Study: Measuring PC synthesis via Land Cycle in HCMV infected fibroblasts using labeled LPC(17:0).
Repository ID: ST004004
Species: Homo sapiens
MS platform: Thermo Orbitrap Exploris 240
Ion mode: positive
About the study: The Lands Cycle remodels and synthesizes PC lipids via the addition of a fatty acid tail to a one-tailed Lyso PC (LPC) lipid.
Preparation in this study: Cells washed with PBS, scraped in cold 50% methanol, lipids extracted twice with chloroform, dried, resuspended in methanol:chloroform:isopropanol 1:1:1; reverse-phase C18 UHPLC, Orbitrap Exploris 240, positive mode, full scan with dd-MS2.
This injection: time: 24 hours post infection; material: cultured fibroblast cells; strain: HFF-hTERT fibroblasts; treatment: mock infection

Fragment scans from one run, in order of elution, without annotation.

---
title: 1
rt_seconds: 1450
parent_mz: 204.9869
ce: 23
mz: [88.978, 204.987]
intensity: [132, 999]

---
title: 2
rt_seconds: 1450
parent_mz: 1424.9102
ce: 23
mz: [149.017, 153.110, 633.359, 775.591, 962.469]
intensity: [790, 899, 989, 999, 999]

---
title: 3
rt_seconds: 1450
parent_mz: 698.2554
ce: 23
mz: [104.949, 158.053, 221.085, 239.094, 274.140, 295.104, 347.309, 369.122, 426.734]
intensity: [448, 476, 910, 550, 552, 999, 496, 719, 534]

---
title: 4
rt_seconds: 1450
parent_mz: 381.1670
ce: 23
mz: [56.040, 98.064, 124.968, 325.065, 381.167]
intensity: [60, 50, 58, 60, 999]

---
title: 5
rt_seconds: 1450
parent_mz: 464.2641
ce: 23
mz: [50.058, 70.033, 166.957, 319.671]
intensity: [999, 920, 939, 969]

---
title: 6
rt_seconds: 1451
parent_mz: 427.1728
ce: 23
mz: [163.071, 165.926, 296.706, 356.121, 427.175]
intensity: [187, 173, 160, 205, 999]

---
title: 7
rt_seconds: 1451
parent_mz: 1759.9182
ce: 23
mz: [165.461, 184.930, 202.066, 202.089, 231.197, 236.496, 261.478, 289.568, 385.922, 1178.261, 1687.618, 1744.846]
intensity: [542, 631, 969, 999, 492, 512, 545, 530, 543, 536, 530, 574]

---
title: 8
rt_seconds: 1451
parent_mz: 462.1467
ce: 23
mz: [51.782, 68.305, 69.351, 75.005, 98.200, 106.779, 111.645, 123.627, 152.777, 152.849, 153.614, 159.357, 187.270, 222.552]
intensity: [999, 863, 909, 854, 963, 846, 882, 965, 817, 834, 821, 825, 816, 912]

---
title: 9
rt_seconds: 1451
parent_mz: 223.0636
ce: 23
mz: [58.964, 104.008, 223.064]
intensity: [160, 168, 999]

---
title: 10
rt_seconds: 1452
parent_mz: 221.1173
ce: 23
mz: [90.977, 93.058, 95.943, 140.177, 221.117]
intensity: [447, 82, 65, 66, 999]

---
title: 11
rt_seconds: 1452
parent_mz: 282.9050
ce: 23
mz: [140.169, 151.018, 176.038, 185.862, 239.004]
intensity: [895, 904, 908, 999, 910]

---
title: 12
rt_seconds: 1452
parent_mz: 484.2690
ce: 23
mz: [53.271, 60.031, 94.315, 103.287, 105.468, 136.809, 141.354, 174.626, 221.873, 484.276]
intensity: [419, 405, 416, 495, 400, 442, 497, 394, 474, 999]

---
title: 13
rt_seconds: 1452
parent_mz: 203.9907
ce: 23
mz: [65.981, 203.990]
intensity: [121, 999]

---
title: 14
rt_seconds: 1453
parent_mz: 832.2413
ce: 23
mz: [107.967, 177.798, 182.012, 202.089, 219.947, 239.095, 253.283, 266.236, 281.051, 299.062, 341.019, 355.070, 359.030, 429.090, 436.975, 491.331, 605.065, 725.089, 795.471]
intensity: [137, 87, 107, 186, 85, 146, 94, 100, 120, 431, 118, 999, 154, 206, 110, 106, 114, 103, 96]

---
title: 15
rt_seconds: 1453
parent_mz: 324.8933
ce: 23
mz: [95.091, 135.041, 198.094, 198.881]
intensity: [920, 833, 877, 999]

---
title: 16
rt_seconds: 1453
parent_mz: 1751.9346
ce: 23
mz: [151.926, 159.452, 287.046, 391.143, 394.425, 403.664, 1372.220, 1413.183]
intensity: [894, 892, 907, 999, 872, 918, 989, 935]

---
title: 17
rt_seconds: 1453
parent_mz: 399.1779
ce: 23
mz: [50.010, 129.847, 176.989, 197.885, 212.271, 251.202, 276.086, 350.049, 361.262, 399.177]
intensity: [27, 25, 28, 23, 26, 28, 25, 27, 30, 999]

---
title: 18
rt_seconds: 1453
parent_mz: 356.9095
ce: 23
mz: [57.658, 80.493, 94.166, 104.326, 119.965, 130.600, 136.472, 148.712, 153.978]
intensity: [999, 962, 967, 963, 863, 915, 932, 969, 928]

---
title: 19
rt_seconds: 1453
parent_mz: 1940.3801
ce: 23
mz: [162.082, 170.254, 176.946, 188.439, 427.858, 545.785, 589.062, 637.306, 644.211, 819.048, 1183.939, 1277.129, 1405.995, 1428.648]
intensity: [879, 774, 949, 918, 771, 810, 840, 888, 926, 999, 893, 887, 867, 906]

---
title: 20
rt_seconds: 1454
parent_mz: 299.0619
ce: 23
mz: [63.054, 83.972, 88.978, 202.066, 299.061]
intensity: [392, 421, 519, 961, 999]

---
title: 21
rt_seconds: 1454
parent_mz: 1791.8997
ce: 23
mz: [219.483, 302.057, 318.020, 344.348, 398.118, 479.516, 495.440, 649.180, 815.168, 1422.178, 1458.949, 1563.796]
intensity: [868, 906, 831, 735, 773, 931, 792, 806, 908, 975, 879, 999]

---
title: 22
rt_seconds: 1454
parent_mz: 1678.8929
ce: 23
mz: [151.679, 160.357, 193.388, 224.703, 235.804, 271.304, 394.474, 397.157, 439.120, 843.416]
intensity: [793, 734, 794, 837, 709, 802, 817, 786, 939, 999]

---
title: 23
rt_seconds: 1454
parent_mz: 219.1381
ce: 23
mz: [49.025, 91.903, 138.964, 173.017, 183.950, 219.138]
intensity: [349, 317, 294, 261, 277, 999]

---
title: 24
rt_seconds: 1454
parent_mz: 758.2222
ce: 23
mz: [149.045, 152.059, 167.055, 221.085, 225.044, 239.096, 281.052, 295.103, 299.062, 299.082, 341.019, 355.070, 359.028, 415.037, 429.089, 503.107, 736.620]
intensity: [117, 46, 98, 97, 75, 147, 314, 77, 999, 88, 87, 467, 397, 352, 674, 514, 49]

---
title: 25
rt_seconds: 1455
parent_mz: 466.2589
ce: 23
mz: [51.967, 85.972, 86.011, 101.952, 150.959, 232.027, 368.909]
intensity: [865, 901, 810, 842, 872, 911, 999]

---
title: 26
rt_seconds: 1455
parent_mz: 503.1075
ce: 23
mz: [57.089, 58.036, 60.947, 167.055, 201.857, 202.066, 281.051, 299.062, 299.145, 303.266, 359.030, 415.037]
intensity: [314, 368, 302, 308, 316, 481, 638, 999, 342, 386, 335, 794]

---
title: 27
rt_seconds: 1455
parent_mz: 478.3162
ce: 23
mz: [55.724, 56.212, 62.173, 67.241, 73.091, 75.659, 87.317, 87.594, 104.555, 117.057, 120.651, 128.592, 182.739, 246.484, 333.622]
intensity: [746, 831, 871, 820, 749, 712, 813, 719, 845, 755, 749, 742, 769, 999, 862]

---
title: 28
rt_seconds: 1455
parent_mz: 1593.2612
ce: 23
mz: [159.223, 196.101, 218.746, 461.128, 496.340, 1014.426, 1216.669]
intensity: [889, 873, 771, 775, 955, 831, 999]

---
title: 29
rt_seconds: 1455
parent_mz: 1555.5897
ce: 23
mz: [151.801, 171.819, 173.179, 180.653, 184.247, 213.796, 766.877]
intensity: [959, 809, 817, 851, 786, 999, 845]

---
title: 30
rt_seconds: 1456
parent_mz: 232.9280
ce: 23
mz: [103.023, 114.044, 185.893, 214.918]
intensity: [625, 635, 730, 999]

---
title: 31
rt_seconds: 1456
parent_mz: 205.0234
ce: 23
mz: [74.009, 148.933, 151.006, 171.170, 198.075, 205.024]
intensity: [103, 112, 114, 102, 110, 999]

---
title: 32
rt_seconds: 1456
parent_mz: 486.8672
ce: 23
mz: [72.021, 106.853, 125.118, 149.166, 202.066, 290.960]
intensity: [688, 626, 661, 614, 999, 624]

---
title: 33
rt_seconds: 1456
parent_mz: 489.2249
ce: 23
mz: [69.953, 80.883, 89.970, 90.994, 138.825, 184.859, 489.224]
intensity: [66, 85, 60, 62, 65, 63, 999]

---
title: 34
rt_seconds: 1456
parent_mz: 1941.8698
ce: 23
mz: [175.569, 232.002, 266.685, 736.448]
intensity: [961, 938, 878, 999]

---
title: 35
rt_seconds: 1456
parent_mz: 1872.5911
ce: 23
mz: [165.010, 165.708, 167.694, 200.698, 201.179, 231.939, 257.549, 261.822, 295.254, 405.118, 468.761, 501.082, 653.984, 662.462, 771.256, 919.502, 1066.732]
intensity: [877, 894, 803, 855, 895, 871, 945, 857, 804, 925, 791, 981, 866, 963, 979, 995, 999]

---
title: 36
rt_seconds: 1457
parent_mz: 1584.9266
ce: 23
mz: [264.356, 375.969, 401.305, 548.554, 565.075, 581.841]
intensity: [780, 880, 804, 802, 999, 719]

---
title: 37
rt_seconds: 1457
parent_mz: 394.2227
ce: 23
mz: [55.894, 115.871, 115.895, 176.190, 205.994, 250.182]
intensity: [844, 856, 999, 848, 924, 906]

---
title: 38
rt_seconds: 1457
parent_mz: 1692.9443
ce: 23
mz: [313.905, 334.614, 341.011, 372.808, 377.429, 382.623, 576.156, 779.620, 901.060, 958.990, 1224.193]
intensity: [870, 924, 922, 955, 806, 980, 896, 968, 920, 954, 999]

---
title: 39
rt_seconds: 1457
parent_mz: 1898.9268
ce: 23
mz: [162.579, 188.541, 190.316, 201.071, 474.237, 488.063, 583.446, 617.861, 760.770]
intensity: [884, 950, 932, 999, 892, 980, 954, 908, 929]

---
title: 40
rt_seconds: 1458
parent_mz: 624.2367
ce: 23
mz: [107.932, 108.955, 111.952, 291.130, 299.714, 347.208, 354.833, 405.315]
intensity: [864, 921, 784, 883, 916, 811, 881, 999]

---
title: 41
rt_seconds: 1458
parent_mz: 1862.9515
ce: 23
mz: [170.317, 206.910, 237.991, 258.364, 360.111, 382.291, 579.809, 1123.498]
intensity: [815, 909, 837, 913, 881, 899, 879, 999]

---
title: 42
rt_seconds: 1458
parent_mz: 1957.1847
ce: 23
mz: [150.035, 198.929, 444.806, 528.364, 1291.794, 1413.557, 1473.068, 1647.679, 1679.611]
intensity: [740, 781, 813, 867, 876, 999, 880, 814, 950]

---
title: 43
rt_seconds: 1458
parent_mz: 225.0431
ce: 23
mz: [164.125, 184.955, 225.043]
intensity: [278, 321, 999]

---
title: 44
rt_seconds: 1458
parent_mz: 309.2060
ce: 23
mz: [138.889, 149.012, 205.022, 293.975]
intensity: [866, 999, 913, 853]

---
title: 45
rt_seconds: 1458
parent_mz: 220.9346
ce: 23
mz: [62.891, 64.096, 90.977, 137.132, 198.851, 217.108]
intensity: [184, 192, 999, 185, 197, 172]

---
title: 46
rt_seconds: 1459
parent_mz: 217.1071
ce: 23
mz: [50.965, 80.948, 104.118, 104.931, 126.931, 160.135, 202.039, 206.756, 217.107]
intensity: [175, 162, 161, 146, 157, 196, 151, 162, 999]

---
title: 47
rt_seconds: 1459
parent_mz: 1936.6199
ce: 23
mz: [255.474, 326.935, 350.270, 415.203, 844.146, 898.510, 924.028, 1147.811, 1899.534]
intensity: [999, 947, 950, 846, 851, 801, 906, 779, 895]

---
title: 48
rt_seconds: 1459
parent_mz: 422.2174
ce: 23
mz: [118.135, 186.109, 207.991, 245.779, 267.826, 391.977]
intensity: [831, 872, 752, 717, 847, 999]

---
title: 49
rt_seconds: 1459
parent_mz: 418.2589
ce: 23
mz: [84.094, 85.868, 171.973, 179.042, 217.763, 242.016, 333.104, 350.891, 400.423]
intensity: [872, 836, 757, 864, 977, 941, 859, 999, 890]

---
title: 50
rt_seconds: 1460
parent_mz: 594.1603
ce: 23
mz: [112.232, 121.169, 127.437, 134.466, 548.412]
intensity: [937, 921, 999, 992, 933]

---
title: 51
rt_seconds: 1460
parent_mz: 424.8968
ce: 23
mz: [220.108, 388.709]
intensity: [906, 999]
